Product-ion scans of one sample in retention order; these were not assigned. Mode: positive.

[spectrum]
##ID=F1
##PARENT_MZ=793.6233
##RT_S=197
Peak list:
149.0248; 49
167.0276; 30
184.0735; 42
185.0747; 25
220.1673; 68
221.1750; 339
222.1817; 45
244.1857; 45
249.1672; 37
250.1801; 238
266.1718; 123
294.1740; 27
362.2987; 152
386.3355; 32
391.2682; 40
391.2878; 172
408.3079; 1000
673.4143; 31
731.3282; 29
731.4695; 35
733.3578; 46
733.3965; 52
733.4232; 35
775.5039; 27
775.5579; 122
776.4701; 60
776.6002; 118

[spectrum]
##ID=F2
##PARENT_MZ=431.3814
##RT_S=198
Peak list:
59.0591; 22
59.0641; 14
59.0711; 10
88.1138; 35
95.0896; 18
97.0651; 6
105.0712; 13
136.1154; 7
165.0931; 64
175.1430; 41
198.1859; 26
209.1513; 45
227.1639; 9
228.1929; 99
244.1905; 102
244.2542; 83
396.3395; 37
413.3089; 13
413.3340; 76
413.3634; 38
414.3649; 51
431.3783; 1000

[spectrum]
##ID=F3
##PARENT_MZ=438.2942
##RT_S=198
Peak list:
89.0585; 29
112.9997; 118
133.0876; 28
169.0258; 709
239.1467; 145
285.1636; 21
371.3008; 20
397.2884; 58
403.3549; 102
420.3484; 30
421.2709; 1000
421.3450; 25
421.3621; 158
438.2974; 422

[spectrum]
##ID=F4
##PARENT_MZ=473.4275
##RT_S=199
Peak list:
59.0636; 493
88.0788; 195
88.1144; 977
406.3743; 62
413.2599; 763
414.2836; 42
415.2897; 42
432.2463; 64
437.3450; 43
455.3544; 44
456.3804; 22
473.4325; 1000

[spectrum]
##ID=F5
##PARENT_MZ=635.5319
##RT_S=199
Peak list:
59.0636; 109
250.1784; 10
355.2143; 84
355.2528; 8
500.1555; 37
553.2789; 10
562.4134; 39
577.4670; 20
617.3608; 46
618.5134; 15
635.5328; 1000

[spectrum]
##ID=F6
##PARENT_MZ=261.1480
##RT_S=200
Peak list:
67.0562; 54
88.1144; 117
98.9754; 1000
99.9799; 178
123.0778; 24
140.0024; 230
140.9625; 52
141.0031; 189
158.9917; 212
159.0034; 28
159.0322; 352
159.9058; 37
159.9728; 56
159.9998; 130
160.0147; 37
160.0382; 275
188.1469; 20
190.1656; 20
201.0219; 104
201.0548; 277
201.0840; 83
202.1130; 21
220.0450; 22
226.1828; 88
243.2178; 91
244.1258; 171
244.1538; 137
244.1768; 46

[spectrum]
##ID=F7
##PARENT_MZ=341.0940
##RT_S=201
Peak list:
59.0634; 41
83.0843; 12
91.0640; 8
95.0936; 13
99.0084; 156
102.0947; 9
117.0164; 77
152.0614; 46
153.0717; 11
165.0713; 17
167.0807; 11
182.0761; 24
198.1189; 12
228.0854; 20
229.0359; 47
229.1431; 107
233.0295; 20
247.0556; 21
267.2594; 25
294.2808; 30
296.2977; 18
300.1986; 30
309.2744; 46
313.1904; 23
323.2257; 24
324.1803; 24
324.2971; 48
341.0891; 1000

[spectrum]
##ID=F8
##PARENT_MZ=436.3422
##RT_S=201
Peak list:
71.0889; 14
74.0999; 8
113.1341; 10
132.1351; 8
133.0672; 11
149.0220; 408
167.0295; 70
195.1256; 17
261.1465; 66
275.1716; 40
279.1552; 48
279.1666; 24
306.2567; 17
335.2125; 13
353.2059; 21
378.2085; 14
383.3264; 29
391.2800; 343
418.3432; 10
418.3663; 25
418.3940; 30
419.3091; 86
419.3242; 12
419.3444; 20
419.3643; 15
436.3398; 1000

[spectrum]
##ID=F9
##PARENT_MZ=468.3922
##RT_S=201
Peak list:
59.0658; 22
88.1140; 77
89.0609; 45
133.0865; 83
151.1456; 19
177.1079; 53
239.1503; 16
283.1735; 556
293.2757; 27
317.2234; 47
349.2371; 225
405.3734; 178
408.2562; 64
408.2798; 69
409.3536; 43
415.3435; 22
415.3642; 43
426.3210; 33
433.3338; 99
433.3658; 305
433.3992; 190
433.4274; 44
451.3530; 79
451.3772; 217
451.4219; 67
468.3911; 1000

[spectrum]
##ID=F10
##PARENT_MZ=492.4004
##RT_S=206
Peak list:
59.0641; 28
100.1150; 24
101.1096; 55
102.1280; 1000
149.0234; 42
251.0468; 107
307.1086; 182
363.1729; 386
419.2330; 317
457.2855; 31
457.3716; 26
475.2947; 579
492.4032; 882

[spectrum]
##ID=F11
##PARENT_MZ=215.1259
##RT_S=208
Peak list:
59.0638; 80
69.9633; 96
84.0812; 21
89.0360; 49
106.0681; 36
113.0353; 129
113.9516; 1000
114.0362; 62
127.0846; 26
131.0833; 140
131.9635; 162
154.9773; 752
155.1130; 108
156.0901; 101
156.1139; 43
157.0998; 130
172.9903; 30
173.0775; 30
173.1295; 233
174.0025; 144
174.0174; 46
179.1119; 62
180.0613; 31
196.9151; 81
198.1251; 81
198.1400; 97
215.1222; 562

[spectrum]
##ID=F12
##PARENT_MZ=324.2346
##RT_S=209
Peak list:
59.0590; 5
69.0717; 26
81.0726; 10
83.0881; 11
109.1041; 17
112.0773; 181
123.1194; 58
128.0634; 5
146.0639; 128
179.1795; 8
186.0943; 18
223.1044; 7
231.1581; 7
237.1261; 5
263.9845; 7
264.2690; 39
266.2873; 13
271.1570; 5
279.0915; 29
294.2815; 28
307.1562; 12
307.1882; 25
307.2546; 6
324.2346; 1000

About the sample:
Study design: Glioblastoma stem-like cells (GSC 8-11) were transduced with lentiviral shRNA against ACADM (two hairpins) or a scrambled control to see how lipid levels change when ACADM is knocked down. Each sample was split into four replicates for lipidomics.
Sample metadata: run type: pooled QC
Study: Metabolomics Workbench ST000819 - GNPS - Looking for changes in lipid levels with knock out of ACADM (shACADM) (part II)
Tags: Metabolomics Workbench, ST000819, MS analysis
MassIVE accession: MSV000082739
